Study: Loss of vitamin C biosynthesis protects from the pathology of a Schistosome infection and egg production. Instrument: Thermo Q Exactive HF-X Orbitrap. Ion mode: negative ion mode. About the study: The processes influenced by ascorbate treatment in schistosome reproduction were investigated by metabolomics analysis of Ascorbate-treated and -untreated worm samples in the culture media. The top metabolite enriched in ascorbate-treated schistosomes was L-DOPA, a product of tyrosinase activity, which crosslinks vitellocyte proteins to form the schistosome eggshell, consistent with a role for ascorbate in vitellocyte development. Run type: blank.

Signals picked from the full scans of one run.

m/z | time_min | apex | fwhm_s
312.908 | 5.94 | 2.3e5 | 12
254.939 | 5.94 | 2.3e5 | 13
257.925 | 5.94 | 2.1e5 | 13
329.923 | 5.94 | 1.8e5 | 14
164.039 | 5.94 | 1.3e5 | 10
112.896 | 5.94 | 1.3e5 | 13
379.909 | 5.94 | 6.9e4 | 7
434.893 | 5.94 | 5.6e4 | 6
307.112 | 5.96 | 1.3e6 | 15
151.026 | 5.96 | 9.2e5 | 6
330.919 | 5.96 | 7.2e5 | 14
167.021 | 5.96 | 7.2e5 | 6
229.135 | 5.96 | 3.4e5 | 15
116.035 | 5.96 | 3.2e5 | 36
139.043 | 5.96 | 2.1e5 | 9
235.014 | 5.96 | 2.1e5 | 15
134.866 | 5.96 | 1.5e5 | 7
309.171 | 5.96 | 1.5e5 | 14
224.166 | 5.96 | 1.5e5 | 16
293.176 | 5.96 | 1.1e5 | 9
268.801 | 5.96 | 8.4e4 | 7
100.004 | 5.96 | 8.4e4 | 22
156.030 | 5.96 | 8.2e4 | 25
191.056 | 5.96 | 8.0e4 | 17
112.015 | 5.96 | 7.8e4 | 10
238.109 | 5.96 | 7.4e4 | 18
260.918 | 5.96 | 7.1e4 | 14
125.036 | 5.96 | 7.0e4 | 25
164.035 | 5.96 | 6.7e4 | 23
169.993 | 5.96 | 6.7e4 | 23
240.161 | 5.96 | 6.7e4 | 15
227.093 | 5.96 | 6.5e4 | 14
215.092 | 5.96 | 6.3e4 | 8
139.007 | 5.96 | 6.0e4 | 5
308.187 | 5.96 | 5.8e4 | 14
201.077 | 5.96 | 5.7e4 | 9
302.746 | 5.96 | 5.5e4 | 7
108.045 | 5.96 | 5.3e4 | 8
130.059 | 5.96 | 4.9e4 | 32
149.024 | 5.96 | 4.9e4 | 25
299.027 | 5.96 | 4.8e4 | 28
130.957 | 5.98 | 8.7e5 | 6
112.999 | 5.98 | 3.6e5 | 37
142.051 | 5.98 | 2.9e5 | 86
130.023 | 5.98 | 1.4e5 | 21
138.020 | 5.98 | 1.2e5 | 33
299.259 | 5.98 | 6.4e4 | 15
157.062 | 5.98 | 6.3e4 | 35
218.986 | 5.98 | 5.7e4 | 34
98.025 | 6.00 | 4.6e5 | 36
169.834 | 6.00 | 3.4e5 | 7
106.041 | 6.00 | 3.4e5 | 9
167.837 | 6.00 | 3.2e5 | 7
83.025 | 6.00 | 1.8e5 | 8
284.775 | 6.00 | 9.5e4 | 13
112.012 | 6.00 | 9.1e4 | 20
96.971 | 6.00 | 8.0e4 | 9
136.863 | 6.00 | 7.1e4 | 10
163.040 | 6.00 | 6.6e4 | 23
91.030 | 6.00 | 6.3e4 | 5
215.129 | 6.00 | 5.6e4 | 16
97.041 | 6.00 | 5.3e4 | 8
87.047 | 6.00 | 5.1e4 | 23
282.778 | 6.00 | 4.9e4 | 7
180.067 | 6.02 | 1.1e6 | 7
73.029 | 6.02 | 5.5e5 | 34
156.001 | 6.02 | 1.8e5 | 44
288.011 | 6.02 | 7.6e4 | 5
99.045 | 6.02 | 5.9e4 | 17
84.991 | 6.02 | 5.5e4 | 18
268.946 | 6.02 | 5.5e4 | 7
139.004 | 6.02 | 5.2e4 | 35
309.108 | 6.02 | 4.8e4 | 16
123.020 | 6.02 | 4.7e4 | 24
164.980 | 6.02 | 4.7e4 | 8
139.040 | 6.02 | 4.7e4 | 13
194.989 | 6.04 | 4.6e4 | 14
270.102 | 6.06 | 7.1e5 | 46
112.040 | 6.06 | 1.1e5 | 54
223.028 | 6.06 | 7.7e4 | 30
141.092 | 6.06 | 4.7e4 | 18
166.054 | 6.08 | 9.6e5 | 38
126.017 | 6.08 | 5.1e5 | 39
212.075 | 6.08 | 1.8e5 | 39
76.970 | 6.08 | 1.3e5 | 14
114.936 | 6.08 | 1.2e5 | 27
123.056 | 6.08 | 9.2e4 | 38
238.025 | 6.08 | 8.4e4 | 16
124.004 | 6.08 | 6.6e4 | 12
116.934 | 6.08 | 5.6e4 | 12
180.067 | 6.10 | 1.3e6 | 9
197.808 | 6.10 | 2.1e5 | 9
195.811 | 6.10 | 1.8e5 | 7
79.957 | 6.10 | 1.1e5 | 5
179.014 | 6.10 | 8.1e4 | 23
199.805 | 6.10 | 7.8e4 | 10
163.051 | 6.10 | 5.3e4 | 36
158.970 | 6.10 | 5.0e4 | 29
74.962 | 6.12 | 6.1e4 | 8
100.986 | 6.12 | 5.4e4 | 8
